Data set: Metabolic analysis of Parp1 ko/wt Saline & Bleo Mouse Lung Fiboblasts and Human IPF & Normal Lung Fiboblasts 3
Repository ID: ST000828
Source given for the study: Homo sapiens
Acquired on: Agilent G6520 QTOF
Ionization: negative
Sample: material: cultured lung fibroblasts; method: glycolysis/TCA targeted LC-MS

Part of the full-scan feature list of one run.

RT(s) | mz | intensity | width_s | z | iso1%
22 | 154.946 | 1.7e3 | 74 | - | -
69 | 249.034 | 4.5e3 | 62 | - | -
76 | 241.216 | 1.9e3 | 118 | - | -
90 | 208.934 | 2.3e3 | 55 | - | -
94 | 227.201 | 1.6e3 | 39 | - | -
101 | 586.493 | 1.8e3 | 6 | 1 | 41
102 | 572.478 | 3.2e3 | 9 | 1 | 40
102 | 586.499 | 1.9e3 | 10 | 1 | 38
103 | 242.176 | 4.9e3 | 8 | 1 | 17
103 | 437.286 | 2.6e3 | 6 | 1 | 36
103 | 413.244 | 1.8e3 | 7 | - | -
105 | 445.186 | 2.2e3 | 6 | - | -
108 | 880.020 | 1.2e4 | 44 | - | -
108 | 217.002 | 3.7e3 | 19 | - | -
109 | 249.036 | 4.6e3 | 9 | 1 | 15
110 | 248.042 | 1.7e3 | 11 | - | -
112 | 1062.016 | 2.4e3 | 23 | - | -
112 | 908.051 | 2.0e3 | 39 | - | -
116 | 554.343 | 1.8e3 | 34 | 1 | 41
116 | 570.466 | 1.6e3 | 27 | 1 | 48
117 | 421.141 | 5.6e3 | 40 | 1 | 29
117 | 734.533 | 3.7e3 | 18 | 1 | 57
117 | 573.482 | 3.5e3 | 25 | - | -
117 | 413.247 | 3.3e3 | 17 | - | -
117 | 840.570 | 3.0e3 | 28 | 1 | 56
117 | 737.533 | 2.1e3 | 25 | 1 | 39
117 | 671.265 | 1.6e3 | 8 | 1 | 40
118 | 574.480 | 3.9e3 | 27 | - | -
118 | 816.561 | 3.2e3 | 31 | 1 | 54
118 | 791.560 | 2.1e3 | 27 | - | -
118 | 449.172 | 2.1e3 | 40 | 1 | 34
118 | 826.582 | 2.1e3 | 30 | - | -
118 | 844.584 | 2.0e3 | 22 | 1 | 58
118 | 820.577 | 1.9e3 | 27 | - | -
118 | 866.594 | 1.9e3 | 6 | 1 | 59
119 | 695.310 | 4.7e3 | 18 | 1 | 37
119 | 792.553 | 3.1e3 | 30 | 1 | 47
119 | 852.606 | 2.7e3 | 23 | - | -
119 | 819.587 | 2.4e3 | 22 | - | -
120 | 572.479 | 9.2e3 | 26 | - | -
120 | 881.022 | 2.3e3 | 45 | - | -
120 | 866.588 | 2.1e3 | 28 | 1 | 52
120 | 389.290 | 1.9e3 | 29 | - | -
121 | 239.158 | 6.3e3 | 24 | 1 | 22
121 | 586.495 | 6.3e3 | 26 | 1 | 43
121 | 610.539 | 4.0e3 | 22 | 1 | 51
121 | 415.302 | 1.7e3 | 11 | 1 | 38
122 | 473.216 | 9.5e3 | 28 | 1 | 34
122 | 596.524 | 5.9e3 | 23 | 1 | 45
122 | 818.582 | 4.7e3 | 29 | - | -
122 | 343.170 | 2.0e3 | 14 | - | -
122 | 154.946 | 1.9e3 | 38 | - | -
122 | 401.322 | 1.7e3 | 26 | - | -
122 | 575.484 | 1.6e3 | 27 | - | -
123 | 437.289 | 1.0e4 | 25 | 1 | 29
123 | 868.600 | 2.1e3 | 23 | - | -
123 | 463.301 | 1.7e3 | 14 | - | -
124 | 445.185 | 2.8e4 | 28 | 1 | 27
124 | 59.014 | 1.5e4 | 28 | 1 | 4
124 | 283.201 | 2.7e3 | 21 | - | -
124 | 703.550 | 2.3e3 | 16 | - | -
124 | 303.231 | 1.6e3 | 28 | - | -
125 | 299.180 | 3.3e3 | 24 | - | -
125 | 367.213 | 1.8e3 | 17 | 1 | 33
125 | 536.502 | 1.7e3 | 25 | 1 | 47
127 | 761.579 | 2.9e3 | 25 | 1 | 53
127 | 706.632 | 1.6e3 | 25 | 1 | 58
128 | 242.176 | 9.6e3 | 28 | - | -
128 | 157.122 | 7.2e3 | 31 | 1 | 15
128 | 217.015 | 4.4e3 | 16 | - | -
128 | 790.558 | 3.6e3 | 33 | - | -
128 | 461.288 | 2.3e3 | 20 | - | -
128 | 281.248 | 1.7e3 | 136 | - | -
129 | 185.112 | 2.8e3 | 26 | 1 | 19
132 | 336.325 | 1.8e3 | 24 | - | -
136 | 205.159 | 1.9e3 | 27 | - | -
137 | 420.108 | 1.9e3 | 34 | - | -
142 | 239.059 | 1.1e4 | 22 | 1 | 24
142 | 223.027 | 9.3e3 | 30 | 1 | 20
142 | 165.040 | 8.7e3 | 14 | 1 | 13
142 | 313.078 | 7.0e3 | 15 | - | -
142 | 314.079 | 2.6e3 | 17 | - | -
142 | 149.010 | 1.9e3 | 18 | - | -
143 | 297.048 | 2.0e3 | 15 | - | -
145 | 123.044 | 8.6e4 | 15 | 1 | 9
145 | 93.034 | 2.7e3 | 14 | - | -
146 | 121.029 | 4.0e4 | 15 | 1 | 8
146 | 199.076 | 1.5e4 | 10 | 1 | 14
147 | 217.031 | 6.4e3 | 12 | 1 | 12
147 | 281.053 | 3.4e3 | 39 | - | -
147 | 423.140 | 2.0e3 | 39 | 1 | 26
148 | 682.587 | 2.6e3 | 36 | - | -
149 | 150.933 | 2.6e3 | 14 | - | -
150 | 955.972 | 3.7e5 | 30 | 1 | 19
150 | 119.035 | 2.6e5 | 32 | 1 | 7
150 | 996.011 | 1.6e5 | 38 | 1 | 21
150 | 966.995 | 1.7e4 | 121 | 1 | 23
150 | 939.999 | 1.5e4 | 18 | 1 | 20
150 | 982.994 | 1.4e4 | 38 | 1 | 25
150 | 896.015 | 5.5e3 | 30 | 1 | 24
150 | 581.957 | 4.4e3 | 13 | 1 | 15
150 | 684.599 | 2.8e3 | 14 | 1 | 54
150 | 755.982 | 2.8e3 | 24 | 1 | 22
151 | 727.992 | 1.7e4 | 26 | 1 | 15
151 | 855.976 | 1.2e4 | 18 | 1 | 20
151 | 794.546 | 6.1e3 | 10 | 1 | 46
151 | 827.986 | 5.5e3 | 31 | 1 | 17
151 | 261.059 | 3.2e3 | 9 | - | -
152 | 737.534 | 8.7e3 | 12 | 1 | 44
152 | 768.526 | 4.6e3 | 8 | 1 | 40
152 | 816.535 | 2.8e3 | 7 | 1 | 41
152 | 1005.970 | 2.6e3 | 31 | 1 | 26
152 | 715.972 | 2.5e3 | 18 | 1 | 24
152 | 828.566 | 2.4e3 | 10 | 1 | 45
152 | 698.621 | 2.3e3 | 10 | - | -
152 | 780.555 | 2.1e3 | 8 | 1 | 39
152 | 740.524 | 2.1e3 | 25 | - | -
152 | 265.062 | 1.9e3 | 5 | - | -
152 | 802.551 | 1.8e3 | 12 | 1 | 50
152 | 820.562 | 1.8e3 | 10 | - | -
152 | 693.970 | 1.7e3 | 23 | - | -
152 | 754.538 | 1.7e3 | 10 | 1 | 42
153 | 409.309 | 1.1e4 | 7 | 1 | 31
153 | 401.115 | 3.4e3 | 13 | 1 | 27
153 | 371.103 | 2.7e3 | 7 | - | -
153 | 293.054 | 2.6e3 | 20 | 1 | 13
154 | 734.532 | 7.8e3 | 11 | 1 | 53
154 | 335.127 | 3.1e3 | 12 | 1 | 28
154 | 530.299 | 2.8e3 | 11 | 1 | 26
154 | 235.180 | 2.7e3 | 9 | - | -
154 | 105.034 | 2.1e3 | 9 | - | -
154 | 556.318 | 2.0e3 | 12 | 1 | 29
154 | 542.337 | 1.7e3 | 11 | 1 | 37
155 | 233.153 | 6.5e3 | 8 | 1 | 20
155 | 151.043 | 4.6e3 | 9 | - | -
155 | 566.379 | 2.2e3 | 9 | - | -
155 | 211.132 | 1.7e3 | 23 | - | -
155 | 540.359 | 1.6e3 | 8 | 1 | 43
156 | 229.086 | 7.3e4 | 9 | 1 | 17
156 | 761.579 | 6.4e3 | 8 | - | -
156 | 365.138 | 5.9e3 | 13 | - | -
156 | 818.591 | 4.3e3 | 7 | 1 | 44
156 | 554.344 | 3.6e3 | 8 | 1 | 29
156 | 227.071 | 2.9e3 | 9 | - | -
156 | 580.358 | 2.0e3 | 9 | - | -
157 | 153.055 | 4.1e4 | 14 | 1 | 10
157 | 211.075 | 3.0e3 | 13 | 1 | 24
157 | 776.558 | 2.7e3 | 11 | 1 | 47
157 | 788.527 | 2.5e3 | 11 | - | -
157 | 844.624 | 1.9e3 | 9 | 1 | 57
157 | 763.558 | 1.8e3 | 4 | - | -
158 | 259.097 | 9.1e4 | 11 | 1 | 17
158 | 792.558 | 4.6e3 | 10 | 1 | 45
158 | 774.541 | 3.2e3 | 11 | 1 | 57
158 | 257.079 | 2.2e3 | 11 | - | -
158 | 778.569 | 2.1e3 | 13 | 1 | 47
158 | 296.080 | 1.9e3 | 10 | - | -
159 | 764.524 | 1.2e4 | 12 | 1 | 49
159 | 748.527 | 1.1e4 | 11 | 1 | 47
159 | 295.073 | 7.4e3 | 13 | 1 | 28
159 | 750.540 | 7.1e3 | 17 | 1 | 47
159 | 746.512 | 6.0e3 | 11 | 1 | 51
159 | 790.546 | 5.1e3 | 11 | 1 | 51
159 | 135.044 | 5.0e3 | 12 | 1 | 16
159 | 241.090 | 3.4e3 | 11 | - | -
159 | 772.528 | 3.4e3 | 10 | 1 | 50
159 | 720.496 | 1.6e3 | 15 | 1 | 43
160 | 766.537 | 2.1e4 | 14 | 1 | 47
160 | 722.511 | 9.4e3 | 17 | 1 | 58
161 | 742.537 | 2.4e3 | 23 | 1 | 58
162 | 738.514 | 4.5e3 | 13 | 1 | 62
163 | 716.522 | 2.0e3 | 23 | - | -
163 | 172.957 | 1.7e3 | 75 | - | -
165 | 431.125 | 2.4e3 | 18 | 1 | 38
167 | 395.148 | 7.2e3 | 14 | 1 | 29
168 | 289.107 | 5.8e4 | 13 | 1 | 17
168 | 327.083 | 3.6e3 | 12 | 1 | 20
168 | 271.097 | 2.9e3 | 14 | 1 | 20
168 | 263.094 | 1.6e3 | 27 | - | -
169 | 325.083 | 1.0e4 | 13 | - | -
170 | 245.077 | 2.9e3 | 35 | - | -
173 | 183.066 | 1.9e3 | 17 | - | -
176 | 388.153 | 2.4e3 | 15 | 1 | 32
177 | 461.136 | 2.1e3 | 15 | 1 | 33
178 | 425.159 | 6.0e3 | 14 | 1 | 29
178 | 355.094 | 2.8e3 | 18 | - | -
180 | 216.036 | 2.1e3 | 17 | - | -
181 | 319.118 | 9.6e3 | 18 | 1 | 21
182 | 865.501 | 2.2e4 | 13 | 1 | 56
182 | 867.514 | 1.6e4 | 13 | 1 | 45
183 | 869.529 | 7.1e3 | 14 | 1 | 46
184 | 171.137 | 1.8e3 | 129 | - | -
184 | 266.089 | 1.7e3 | 38 | - | -
185 | 841.501 | 1.8e4 | 13 | 1 | 54
185 | 843.514 | 1.3e4 | 14 | 1 | 47
185 | 845.529 | 6.1e3 | 14 | 1 | 45
185 | 839.485 | 4.1e3 | 13 | 1 | 52
185 | 151.056 | 1.9e3 | 31 | - | -
186 | 819.516 | 3.1e4 | 13 | 1 | 48
186 | 817.501 | 1.7e4 | 13 | 1 | 47
